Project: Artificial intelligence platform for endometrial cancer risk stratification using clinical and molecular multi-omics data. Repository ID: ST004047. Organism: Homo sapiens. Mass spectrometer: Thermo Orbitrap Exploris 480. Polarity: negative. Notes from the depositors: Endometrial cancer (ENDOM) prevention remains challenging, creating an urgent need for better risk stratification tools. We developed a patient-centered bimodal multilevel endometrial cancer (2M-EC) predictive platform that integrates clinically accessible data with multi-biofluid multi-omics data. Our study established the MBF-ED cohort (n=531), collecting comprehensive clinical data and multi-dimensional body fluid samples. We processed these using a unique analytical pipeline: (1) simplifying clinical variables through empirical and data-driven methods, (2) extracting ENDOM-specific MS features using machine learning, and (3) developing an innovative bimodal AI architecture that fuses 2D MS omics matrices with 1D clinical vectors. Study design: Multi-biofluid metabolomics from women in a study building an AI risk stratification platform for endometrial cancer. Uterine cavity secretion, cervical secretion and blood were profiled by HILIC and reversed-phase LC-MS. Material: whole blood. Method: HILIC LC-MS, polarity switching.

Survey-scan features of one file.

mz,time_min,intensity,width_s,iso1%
89.024,1.17,7.0e6,28,-
311.223,1.17,3.8e6,13,-
114.934,1.17,1.8e6,28,-
165.014,1.18,1.5e6,19,-
119.035,1.18,8.9e5,12,-
127.999,1.18,5.9e5,11,-
232.011,1.18,5.3e5,9,-
496.349,1.18,4.4e5,4,-
71.014,1.19,2.9e6,9,-
201.957,1.19,1.0e6,19,-
205.029,1.19,9.5e5,22,-
309.207,1.19,4.8e5,17,-
300.039,1.20,2.7e6,22,-
343.085,1.20,2.1e6,26,-
282.992,1.20,1.3e6,29,-
312.226,1.20,8.1e5,17,-
156.103,1.20,7.1e5,22,-
375.275,1.20,6.4e5,9,-
103.040,1.20,5.7e5,13,-
116.051,1.20,4.4e5,9,-
397.332,1.21,5.5e5,9,-
160.040,1.21,5.4e5,10,-
843.593,1.21,5.2e5,11,-
557.383,1.21,5.1e5,9,-
489.394,1.21,4.6e5,5,-
207.066,1.22,7.3e5,17,-
453.395,1.22,6.1e5,6,-
516.414,1.22,5.0e5,13,-
485.305,1.22,4.8e5,16,-
233.569,1.22,4.8e5,3,-
255.226,1.23,9.9e5,7,-
115.015,1.23,8.3e5,11,-
130.066,1.23,6.4e5,9,-
427.370,1.23,4.7e5,5,-
328.185,1.23,4.5e5,5,-
236.096,1.25,1.0e6,22,-
257.078,1.25,8.9e5,15,-
477.322,1.25,5.4e5,11,-
121.029,1.26,8.2e6,7,-
623.525,1.26,5.5e5,12,-
614.450,1.26,4.6e5,12,-
465.300,1.27,5.8e5,15,-
202.087,1.27,5.5e5,5,-
199.134,1.27,4.4e5,7,-
72.009,1.28,5.7e5,22,-
595.436,1.29,2.1e6,31,-
85.004,1.30,1.0e6,32,-
127.948,1.30,5.8e5,9,-
386.242,1.30,4.8e5,4,-
125.929,1.31,3.2e6,50,-
229.002,1.31,1.4e6,17,-
421.227,1.31,6.0e5,7,-
146.025,1.31,5.8e5,20,-
477.322,1.31,4.9e5,3,-
135.945,1.31,4.4e5,7,-
117.929,1.32,3.1e6,24,-
577.375,1.32,9.7e5,10,-
101.934,1.32,5.3e5,7,-
611.489,1.32,4.9e5,8,-
435.134,1.33,9.2e5,11,-
95.952,1.33,8.6e5,26,-
397.332,1.33,5.5e5,7,-
88.004,1.34,4.5e5,4,-
275.030,1.37,1.0e6,12,-
848.581,1.37,7.1e5,7,-
83.025,1.37,6.8e5,18,-
345.280,1.37,4.5e5,16,-
83.014,1.38,5.3e6,4,-
169.014,1.38,1.0e6,5,-
389.049,1.40,6.5e6,5,-
107.050,1.40,8.7e5,26,-
227.129,1.41,4.1e6,15,-
265.033,1.41,1.9e6,4,-
499.379,1.42,7.3e6,13,38
426.367,1.42,3.8e6,9,-
617.476,1.42,3.2e6,24,52
215.002,1.42,3.0e6,48,-
140.010,1.42,2.7e6,6,-
488.346,1.42,2.2e6,11,-
553.427,1.42,1.6e6,5,-
394.304,1.42,1.2e6,3,-
471.348,1.43,7.1e6,13,39
185.118,1.43,6.5e6,13,-
459.348,1.43,5.1e6,11,-
329.190,1.43,4.9e6,13,-
360.136,1.43,4.7e6,8,-
548.440,1.43,4.4e6,13,-
451.343,1.43,4.3e6,15,40
453.358,1.43,4.3e6,15,-
184.000,1.43,4.2e6,5,-
531.441,1.43,4.2e6,11,36
451.380,1.43,3.7e6,12,-
179.035,1.43,3.6e6,13,-
316.146,1.43,3.5e6,9,-
311.223,1.43,3.4e6,12,-
469.331,1.43,3.3e6,13,-
288.740,1.43,3.1e6,7,-
387.254,1.43,3.0e6,15,-
600.284,1.43,2.9e6,9,-
283.228,1.43,2.9e6,13,-
